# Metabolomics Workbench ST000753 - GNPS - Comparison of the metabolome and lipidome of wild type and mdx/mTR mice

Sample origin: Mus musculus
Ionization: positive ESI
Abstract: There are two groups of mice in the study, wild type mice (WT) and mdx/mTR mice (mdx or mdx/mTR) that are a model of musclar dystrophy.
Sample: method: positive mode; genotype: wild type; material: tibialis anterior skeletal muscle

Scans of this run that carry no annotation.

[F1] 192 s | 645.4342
VS [70-100%]: 301.139
M [10-30%]: 367.284
W [0-10%]: 504.376

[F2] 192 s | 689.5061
VS [70-100%]: 629.477
S [30-70%]: 689.501
M [10-30%]: 345.215
W [0-10%]: 405.230

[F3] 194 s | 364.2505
VS [70-100%]: 323.225
S [30-70%]: 329.295	347.305
W [0-10%]: 364.255	255.258	327.287	328.298

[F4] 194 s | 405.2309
VS [70-100%]: 323.224
M [10-30%]: 405.227
W [0-10%]: 364.249

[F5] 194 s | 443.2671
VS [70-100%]: 323.224
S [30-70%]: 443.265	383.248	309.210
W [0-10%]: 341.238

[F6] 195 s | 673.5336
VS [70-100%]: 329.241	673.529
M [10-30%]: 367.283	613.508
W [0-10%]: 389.260

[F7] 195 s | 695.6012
VS [70-100%]: 351.309
S [30-70%]: 580.534
M [10-30%]: 635.503	59.062
W [0-10%]: 350.305	637.334	329.233

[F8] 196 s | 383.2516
VS [70-100%]: 323.225
S [30-70%]: 383.251
M [10-30%]: 301.139

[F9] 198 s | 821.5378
VS [70-100%]: 821.529
M [10-30%]: 618.316	804.498
W [0-10%]: 804.524	662.492	674.379	562.255	506.187	803.500	803.536	762.445	680.475	586.347	730.458

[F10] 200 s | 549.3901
VS [70-100%]: 549.391
M [10-30%]: 532.277	489.253
W [0-10%]: 119.085	531.382	317.103	540.905	419.331	398.200	271.116	263.131	120.089	204.977	264.129

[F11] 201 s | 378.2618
VS [70-100%]: 100.112
S [30-70%]: 361.328
M [10-30%]: 83.088	343.064
W [0-10%]: 165.106	295.084	151.103

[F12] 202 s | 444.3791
VS [70-100%]: 59.062	427.368
S [30-70%]: 324.225	409.351	185.115	426.370	409.372	377.319	367.330	157.102	427.309	315.253
M [10-30%]: 427.349	427.323

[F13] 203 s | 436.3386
VS [70-100%]: 436.343
S [30-70%]: 391.289	149.021
M [10-30%]: 377.135	279.160	167.032
W [0-10%]: 401.370	261.042	419.331	419.301	401.334	113.129	158.121	261.141

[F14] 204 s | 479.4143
VS [70-100%]: 88.113
M [10-30%]: 89.116

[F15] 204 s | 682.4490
VS [70-100%]: 682.450
M [10-30%]: 665.340
W [0-10%]: 637.346	59.062	622.182	531.259	581.288	637.322	665.453	531.278	119.085	680.196	496.286	609.389

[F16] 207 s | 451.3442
VS [70-100%]: 451.339
S [30-70%]: 59.063
W [0-10%]: 60.064	350.251	419.354	410.347	60.082	415.342	392.288	391.322	350.228	433.395	173.073	150.023

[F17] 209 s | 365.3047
VS [70-100%]: 365.303
W [0-10%]: 320.298	333.276	149.022	273.260	123.112	282.220

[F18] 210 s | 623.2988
VS [70-100%]: 623.299
W [0-10%]: 59.062	563.215	525.379	561.253	463.312	233.074	268.191	605.432	570.479	345.150	519.163	328.086	525.361

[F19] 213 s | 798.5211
VS [70-100%]: 798.521	391.283
M [10-30%]: 780.516	149.023
W [0-10%]: 184.073	279.159	167.033	408.313

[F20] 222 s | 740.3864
VS [70-100%]: 740.389
M [10-30%]: 88.113
W [0-10%]: 184.072	414.268	722.471	413.265	699.248	359.227	655.316	722.511	696.208	364.265	680.135	705.429

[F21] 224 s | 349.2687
VS [70-100%]: 349.272
W [0-10%]: 71.062	137.046	296.920	332.289	149.026	313.940	307.180	265.165	128.952	314.937	314.268	181.077	195.133

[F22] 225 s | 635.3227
VS [70-100%]: 635.326
M [10-30%]: 579.264	523.202
W [0-10%]: 467.138	618.421	219.173	361.096	163.112	223.053	271.206	241.197	411.067	618.199	335.180

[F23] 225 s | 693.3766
VS [70-100%]: 693.382
M [10-30%]: 414.269	415.273
W [0-10%]: 413.269	302.145	301.141	303.146	59.063	691.135	633.322

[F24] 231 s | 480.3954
VS [70-100%]: 480.399
S [30-70%]: 88.113
M [10-30%]: 89.115	167.993
W [0-10%]: 463.392	372.973	462.257	392.279	445.360	463.414	90.119	445.387	439.142

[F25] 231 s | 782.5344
VS [70-100%]: 782.542
S [30-70%]: 764.523
M [10-30%]: 184.073

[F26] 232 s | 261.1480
VS [70-100%]: 98.975	158.989
S [30-70%]: 99.979	159.997	159.031	244.126	139.998	141.003	202.108
M [10-30%]: 160.034	59.061	140.008

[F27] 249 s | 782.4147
VS [70-100%]: 782.413	764.519
S [30-70%]: 184.072
W [0-10%]: 623.470

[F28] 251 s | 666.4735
VS [70-100%]: 371.316
S [30-70%]: 666.469	388.342
M [10-30%]: 649.434	197.081	237.162	259.192	551.504	279.160
W [0-10%]: 133.063	241.176	129.055	149.021	147.064

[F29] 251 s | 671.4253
VS [70-100%]: 393.295
M [10-30%]: 301.140
W [0-10%]: 627.508

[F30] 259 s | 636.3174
VS [70-100%]: 619.295
M [10-30%]: 636.312
W [0-10%]: 589.294	563.233

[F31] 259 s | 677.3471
VS [70-100%]: 677.340
S [30-70%]: 617.176
W [0-10%]: 579.536	617.226	59.061	617.142	603.308

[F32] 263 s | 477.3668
VS [70-100%]: 59.062
M [10-30%]: 459.355	459.376	436.337	428.351	301.139	442.382
W [0-10%]: 391.278	86.069	149.029	137.056	417.055

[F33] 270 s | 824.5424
VS [70-100%]: 806.558
S [30-70%]: 665.509
M [10-30%]: 184.072
W [0-10%]: 788.521	683.522

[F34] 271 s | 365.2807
VS [70-100%]: 365.283
S [30-70%]: 347.277
M [10-30%]: 265.192	244.908	320.287	320.304
W [0-10%]: 157.105	211.140	157.097	330.202	277.202	123.119	171.115	119.088

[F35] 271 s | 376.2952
VS [70-100%]: 341.306	359.319
S [30-70%]: 359.335	256.963
M [10-30%]: 341.328	267.266	359.233	267.279	341.232
W [0-10%]: 57.074

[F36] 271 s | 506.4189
VS [70-100%]: 506.416
S [30-70%]: 88.113
M [10-30%]: 489.325	377.095
W [0-10%]: 321.037	433.162	489.303	116.143	489.223	465.354	433.243

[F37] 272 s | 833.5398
VS [70-100%]: 833.543
M [10-30%]: 219.173	524.278
W [0-10%]: 592.263	648.326	798.504	742.437	217.159	562.328	704.392	468.212	686.374	346.175	816.518

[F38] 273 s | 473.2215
VS [70-100%]: 417.158
S [30-70%]: 473.220
M [10-30%]: 361.095	147.020
W [0-10%]: 305.032	165.030	229.002

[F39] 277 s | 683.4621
VS [70-100%]: 623.314	683.457
M [10-30%]: 622.313	567.248	511.193	510.192
W [0-10%]: 566.247

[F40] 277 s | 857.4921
VS [70-100%]: 857.500
M [10-30%]: 797.428	672.508	839.530
W [0-10%]: 698.510	579.249	503.180	643.304	643.283	361.098	237.108	455.197	275.081	184.073

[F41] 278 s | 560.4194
VS [70-100%]: 560.418
S [30-70%]: 88.113
M [10-30%]: 525.401
W [0-10%]: 313.271	287.161	383.340	525.879	479.415	441.326	411.349

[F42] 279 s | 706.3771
VS [70-100%]: 706.377
M [10-30%]: 86.072
W [0-10%]: 646.297	184.073	565.410	449.120	447.113	372.108	359.072	373.104	431.090	621.311	343.023	86.096

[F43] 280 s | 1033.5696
VS [70-100%]: 1033.567
S [30-70%]: 643.291	413.264

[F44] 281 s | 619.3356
VS [70-100%]: 587.459
M [10-30%]: 184.070	619.331
W [0-10%]: 123.113

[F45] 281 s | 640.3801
VS [70-100%]: 623.316
M [10-30%]: 567.254	511.191	510.189
W [0-10%]: 566.251	622.314	455.129	336.181

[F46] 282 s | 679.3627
VS [70-100%]: 679.362
M [10-30%]: 59.063	621.309
W [0-10%]: 677.196	509.183	565.243

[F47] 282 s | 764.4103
VS [70-100%]: 621.310
M [10-30%]: 764.419	143.154	623.500	509.185	565.242	663.320	704.305
W [0-10%]: 579.536	144.156	144.111

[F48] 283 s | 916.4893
VS [70-100%]: 621.308
S [30-70%]: 638.335
M [10-30%]: 565.244	647.503
W [0-10%]: 509.183

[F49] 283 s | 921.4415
VS [70-100%]: 643.291
S [30-70%]: 921.446
M [10-30%]: 301.141

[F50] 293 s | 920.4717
VS [70-100%]: 920.475
S [30-70%]: 505.203
M [10-30%]: 833.446
W [0-10%]: 860.504	503.182

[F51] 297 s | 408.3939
VS [70-100%]: 149.023	391.285
M [10-30%]: 167.034	279.159

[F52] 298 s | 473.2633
VS [70-100%]: 473.263
M [10-30%]: 413.265	59.062
W [0-10%]: 414.269	417.171	414.260	456.378	456.410	406.377	456.340	301.148	438.388	414.279	378.379

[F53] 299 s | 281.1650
VS [70-100%]: 151.027	150.026
S [30-70%]: 149.023	281.165
M [10-30%]: 207.090
W [0-10%]: 206.089	205.083

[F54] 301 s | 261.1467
VS [70-100%]: 158.996	98.973
S [30-70%]: 201.063	152.104
M [10-30%]: 99.970	160.039	160.000

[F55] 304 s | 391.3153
VS [70-100%]: 149.023
M [10-30%]: 167.034
W [0-10%]: 279.160

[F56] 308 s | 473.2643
VS [70-100%]: 473.261
M [10-30%]: 59.063	413.269
W [0-10%]: 438.390	195.066	417.157	301.143	417.182	88.116	85.100

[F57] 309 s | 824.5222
VS [70-100%]: 824.522
M [10-30%]: 765.444	641.450
W [0-10%]: 806.551	184.073	665.509	619.469

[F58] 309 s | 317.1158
VS [70-100%]: 317.114
M [10-30%]: 256.960
W [0-10%]: 282.251	132.062	59.060	88.112

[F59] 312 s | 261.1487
VS [70-100%]: 98.974
S [30-70%]: 99.979	159.037	140.002
M [10-30%]: 161.137	160.040	201.060

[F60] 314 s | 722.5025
VS [70-100%]: 722.507
M [10-30%]: 581.449	550.501
W [0-10%]: 102.127	219.180	705.467	621.313	618.175	705.485	315.166	649.365	649.322	179.107	705.400

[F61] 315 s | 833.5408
VS [70-100%]: 833.539
M [10-30%]: 219.173	564.343
W [0-10%]: 235.169	179.106	648.506	362.166	799.507	346.178	217.158	782.504	648.334	743.456	592.264

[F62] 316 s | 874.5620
VS [70-100%]: 815.460	691.469
W [0-10%]: 669.487

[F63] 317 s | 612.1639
VS [70-100%]: 612.160	281.051	355.069
S [30-70%]: 297.080
M [10-30%]: 595.123	223.061
W [0-10%]: 299.059	266.999	207.035	373.089	457.008	373.070	487.046

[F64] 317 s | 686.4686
VS [70-100%]: 391.282
S [30-70%]: 545.454	686.478	279.158
M [10-30%]: 149.021
W [0-10%]: 205.088	167.033	408.305

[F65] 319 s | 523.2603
VS [70-100%]: 523.255
M [10-30%]: 159.081
W [0-10%]: 159.019	215.080	491.389	131.084	144.057	505.421	145.057	107.052	59.064	131.077	215.091

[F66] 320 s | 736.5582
VS [70-100%]: 678.506
M [10-30%]: 184.072
W [0-10%]: 595.468	719.526

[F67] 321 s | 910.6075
VS [70-100%]: 852.551
S [30-70%]: 725.547
W [0-10%]: 184.072

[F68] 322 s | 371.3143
VS [70-100%]: 129.054
S [30-70%]: 354.349	59.065	241.180	259.186
M [10-30%]: 284.165	111.041	133.094	228.142	57.075
W [0-10%]: 147.059	101.064	166.090	147.072

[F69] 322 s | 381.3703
VS [70-100%]: 102.128
S [30-70%]: 103.132
M [10-30%]: 363.354	340.363	280.157	103.088	299.313	298.312
W [0-10%]: 340.350	60.082

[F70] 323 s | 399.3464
VS [70-100%]: 399.343
M [10-30%]: 111.044	129.051	367.308	59.063	175.018	382.374	367.334	143.065	382.360	115.073	381.313	381.371	299.158

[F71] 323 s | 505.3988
VS [70-100%]: 505.398
M [10-30%]: 59.062
W [0-10%]: 473.401	470.350	470.381	115.088

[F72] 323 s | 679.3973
VS [70-100%]: 184.073
M [10-30%]: 185.075
W [0-10%]: 59.062

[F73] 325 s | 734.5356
VS [70-100%]: 717.508	184.073	197.081
M [10-30%]: 593.462	616.178	616.207	699.492	674.216
W [0-10%]: 685.490	699.528	425.308	235.087	237.114	237.102

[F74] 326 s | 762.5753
VS [70-100%]: 704.519
S [30-70%]: 762.566
M [10-30%]: 184.072
W [0-10%]: 621.483

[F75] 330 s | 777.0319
VS [70-100%]: 371.103	355.070	372.101	356.073
S [30-70%]: 742.201	430.089	717.449	446.121	504.113	593.450	445.117	281.051	429.092	341.018

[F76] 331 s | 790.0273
VS [70-100%]: 779.542	778.535
S [30-70%]: 184.073	601.522
M [10-30%]: 790.023	741.452	648.494	617.453
W [0-10%]: 618.461	773.531	742.443	731.542	742.469	649.514

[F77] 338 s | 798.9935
VS [70-100%]: 798.992
S [30-70%]: 613.516	792.554	740.541	184.069	391.287
M [10-30%]: 387.294	792.460	754.508

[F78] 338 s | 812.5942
VS [70-100%]: 671.503
S [30-70%]: 754.537
W [0-10%]: 184.073	627.529

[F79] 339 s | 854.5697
VS [70-100%]: 854.567
M [10-30%]: 184.072	577.517
W [0-10%]: 837.541	851.838

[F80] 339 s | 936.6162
VS [70-100%]: 878.566
M [10-30%]: 805.560
W [0-10%]: 184.073

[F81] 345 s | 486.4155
VS [70-100%]: 469.391	486.418
S [30-70%]: 353.310	253.286
M [10-30%]: 199.097
W [0-10%]: 71.087	85.101	197.224	169.196	469.441	57.073	127.146

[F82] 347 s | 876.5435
VS [70-100%]: 876.556
M [10-30%]: 651.530	817.484
W [0-10%]: 693.484	793.543	818.567	792.551	789.507	789.449	793.582	653.559	184.072	648.506	623.505

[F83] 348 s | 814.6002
VS [70-100%]: 673.509
S [30-70%]: 756.549
M [10-30%]: 672.508	755.463	631.467
W [0-10%]: 184.072	671.504

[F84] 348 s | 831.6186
VS [70-100%]: 184.072
S [30-70%]: 185.075
M [10-30%]: 828.917
W [0-10%]: 125.000	184.962	521.345

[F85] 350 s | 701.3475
VS [70-100%]: 184.077
S [30-70%]: 560.471
M [10-30%]: 559.479	550.419	560.492	684.459	202.166
W [0-10%]: 125.007

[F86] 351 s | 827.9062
VS [70-100%]: 769.563	184.073	809.578
S [30-70%]: 807.585	806.557
M [10-30%]: 792.554	806.599	802.543	808.560	645.480	757.557	756.568	651.536	787.447

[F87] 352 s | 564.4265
VS [70-100%]: 547.406	564.428
M [10-30%]: 120.996	289.182	361.201	379.219	193.012
W [0-10%]: 211.027	167.181

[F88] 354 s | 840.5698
VS [70-100%]: 699.524
M [10-30%]: 698.523	697.516
W [0-10%]: 782.564	651.535

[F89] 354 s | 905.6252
VS [70-100%]: 628.537
M [10-30%]: 888.568	627.533

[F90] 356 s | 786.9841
VS [70-100%]: 647.511
S [30-70%]: 184.072
M [10-30%]: 186.078	185.077	645.490
W [0-10%]: 783.570	780.559	782.594	780.546

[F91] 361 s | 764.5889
VS [70-100%]: 623.502
S [30-70%]: 706.537
W [0-10%]: 337.274	184.073
